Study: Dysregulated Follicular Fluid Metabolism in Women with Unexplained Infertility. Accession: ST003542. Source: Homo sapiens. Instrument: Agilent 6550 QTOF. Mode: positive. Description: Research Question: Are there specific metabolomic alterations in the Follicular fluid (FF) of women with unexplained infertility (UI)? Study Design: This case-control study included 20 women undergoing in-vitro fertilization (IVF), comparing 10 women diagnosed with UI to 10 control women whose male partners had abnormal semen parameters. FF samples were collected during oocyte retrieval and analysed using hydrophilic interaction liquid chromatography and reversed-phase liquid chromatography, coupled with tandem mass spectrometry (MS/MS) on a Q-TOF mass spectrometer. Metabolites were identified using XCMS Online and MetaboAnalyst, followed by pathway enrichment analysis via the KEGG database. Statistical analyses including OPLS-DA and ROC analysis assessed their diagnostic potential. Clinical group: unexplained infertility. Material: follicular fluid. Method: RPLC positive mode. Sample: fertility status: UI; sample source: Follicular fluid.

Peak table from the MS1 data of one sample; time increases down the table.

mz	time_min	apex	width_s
811.544	9.44	1.0e4	19
718.371	9.44	9.7e3	28
866.480	9.44	9.5e3	22
211.108	9.44	9.0e3	51
181.098	9.44	8.9e3	65
443.250	9.44	8.6e3	37
119.083	9.44	8.5e3	93
780.443	9.44	8.1e3	19
661.347	9.44	8.0e3	28
117.068	9.44	7.9e3	79
429.228	9.44	7.6e3	23
161.130	9.44	7.6e3	17
425.239	9.44	7.4e3	25
565.308	9.44	6.9e3	28
166.073	9.44	6.9e3	45
611.328	9.44	6.6e3	17
227.103	9.44	6.3e3	28
882.473	9.44	5.4e3	14
764.448	9.49	2.4e4	40
813.395	9.49	2.0e4	31
577.309	9.49	2.0e4	37
513.261	9.49	2.0e4	25
517.286	9.49	1.9e4	37
507.305	9.49	1.8e4	28
138.052	9.49	1.5e4	59
284.290	9.49	1.4e4	25
537.313	9.49	1.4e4	37
435.284	9.49	1.4e4	40
582.371	9.49	1.3e4	28
529.316	9.49	1.3e4	38
411.286	9.49	1.0e4	23
505.283	9.49	1.0e4	25
365.242	9.49	9.2e3	34
473.259	9.49	9.1e3	36
445.266	9.49	9.0e3	25
109.099	9.49	7.7e3	20
701.387	9.49	7.1e3	37
451.277	9.49	7.0e3	17
305.170	9.49	6.9e3	65
433.266	9.49	6.7e3	14
458.357	9.49	6.4e3	11
447.329	9.49	6.2e3	31
653.312	9.49	5.6e3	17
692.425	9.49	5.4e3	14
428.367	9.54	2.2e4	25
639.319	9.54	1.2e4	14
743.387	9.54	1.2e4	34
360.288	9.54	1.1e4	20
337.286	9.54	9.9e3	31
475.276	9.54	9.2e3	34
854.570	9.54	8.5e3	28
349.248	9.54	7.3e3	14
538.324	9.54	7.0e3	28
457.266	9.54	6.6e3	31
770.435	9.54	6.3e3	22
463.319	9.54	5.3e3	14
717.360	9.59	1.1e4	44
536.359	9.59	6.4e3	20
687.365	9.59	6.2e3	28
712.403	9.64	2.4e4	54
310.306	9.64	1.6e4	25
562.320	9.64	1.2e4	34
901.446	9.64	1.1e4	28
425.299	9.64	7.7e3	25
466.323	9.64	7.7e3	20
409.308	9.64	7.2e3	11
407.246	9.64	5.3e3	11
341.300	9.68	2.4e4	25
381.293	9.68	1.9e4	20
713.395	9.68	1.4e4	84
281.658	9.68	9.9e3	23
311.302	9.68	9.7e3	20
534.381	9.68	6.1e3	20
761.400	9.68	5.2e3	17
680.356	9.73	2.3e4	20
423.287	9.73	2.2e4	26
800.451	9.73	1.7e4	42
268.295	9.73	1.6e4	26
805.015	9.73	9.6e3	17
894.481	9.73	9.1e3	45
558.358	9.73	7.8e3	37
326.373	9.73	6.2e3	11
359.307	9.73	6.0e3	11
397.335	9.73	5.7e3	11
474.304	9.73	5.5e3	11
681.356	9.77	1.7e4	26
619.378	9.77	1.4e4	20
741.379	9.77	1.1e4	39
699.366	9.77	1.0e4	31
365.317	9.77	9.4e3	20
857.475	9.77	9.4e3	11
773.403	9.77	9.3e3	25
527.267	9.77	8.5e3	28
604.316	9.77	7.1e3	22
499.272	9.77	6.5e3	19
457.465	9.77	6.4e3	14
880.496	9.77	5.9e3	11
228.192	9.77	5.8e3	11
427.208	9.77	5.1e3	26
635.324	9.82	1.9e4	26
960.538	9.82	1.5e4	31
599.299	9.82	1.4e4	19
603.287	9.82	1.3e4	11
733.389	9.82	1.2e4	31
428.402	9.82	1.1e4	17
575.296	9.82	9.3e3	26
336.321	9.82	9.2e3	22
534.443	9.82	8.7e3	14
557.281	9.82	8.4e3	23
589.304	9.82	8.0e3	28
593.310	9.82	7.3e3	28
543.267	9.82	7.3e3	14
573.311	9.82	6.4e3	37
591.318	9.82	6.2e3	23
515.269	9.82	5.8e3	26
561.296	9.82	5.7e3	19
559.363	9.82	5.5e3	22
792.471	9.82	5.4e3	14
571.298	9.87	1.6e4	31
663.345	9.87	1.6e4	31
617.332	9.87	1.5e4	26
603.320	9.87	1.5e4	28
539.275	9.87	1.3e4	12
553.292	9.87	1.2e4	34
668.408	9.87	1.1e4	39
662.338	9.87	9.2e3	17
372.238	9.87	8.9e3	41
511.280	9.87	8.7e3	53
370.398	9.87	8.4e3	14
576.323	9.87	7.9e3	28
497.264	9.87	6.6e3	14
870.487	9.87	6.6e3	11
864.499	9.92	2.4e4	34
436.336	9.92	2.0e4	25
624.323	9.92	1.8e4	28
645.336	9.92	1.7e4	25
659.342	9.92	1.7e4	28
913.446	9.92	1.6e4	25
585.309	9.92	1.4e4	31
696.358	9.92	9.7e3	17
670.420	9.92	9.2e3	34
513.289	9.92	8.4e3	25
656.337	9.92	7.8e3	20
557.318	9.92	6.7e3	23
149.020	9.92	6.6e3	12
359.289	9.92	6.2e3	11
974.555	9.97	2.3e4	23
538.380	9.97	1.4e4	28
631.373	9.97	1.1e4	23
817.414	9.97	1.1e4	42
525.173	9.97	9.9e3	11
716.421	9.97	8.0e3	40
491.355	9.97	7.9e3	32
535.378	9.97	6.7e3	31
425.372	9.97	5.7e3	20
360.318	10.01	1.9e4	20
768.460	10.01	1.4e4	38
630.376	10.01	1.3e4	29
535.337	10.01	1.0e4	37
536.398	10.01	1.0e4	28
451.360	10.01	9.0e3	23
489.325	10.01	8.9e3	14
561.399	10.01	8.9e3	23
215.176	10.01	8.7e3	17
312.321	10.01	8.5e3	20
447.336	10.01	8.2e3	20
512.404	10.01	8.0e3	20
721.379	10.01	6.3e3	14
684.431	10.01	5.9e3	14
303.300	10.06	2.4e4	20
563.418	10.06	2.1e4	20
658.406	10.06	2.1e4	30
819.424	10.06	1.8e4	29
900.502	10.06	1.7e4	32
652.355	10.06	1.7e4	26
521.410	10.06	1.7e4	30
485.495	10.06	1.6e4	17
653.350	10.06	1.3e4	39
433.352	10.06	1.2e4	35
465.333	10.06	1.0e4	24
501.375	10.06	9.8e3	45
745.394	10.06	9.7e3	40
491.312	10.06	9.4e3	23
517.372	10.06	7.8e3	27
407.377	10.06	7.2e3	18
383.393	10.06	7.2e3	11
767.396	10.06	6.9e3	26
873.459	10.06	6.3e3	14
543.315	10.06	6.2e3	21
431.342	10.06	5.4e3	11
799.425	10.06	5.1e3	14
585.265	10.11	2.0e4	34
405.366	10.11	1.9e4	40
770.473	10.11	1.5e4	32
671.351	10.11	1.3e4	29
744.447	10.11	1.2e4	47
519.386	10.11	1.2e4	43
613.340	10.11	1.0e4	26
703.371	10.11	1.0e4	26
759.396	10.11	1.0e4	43
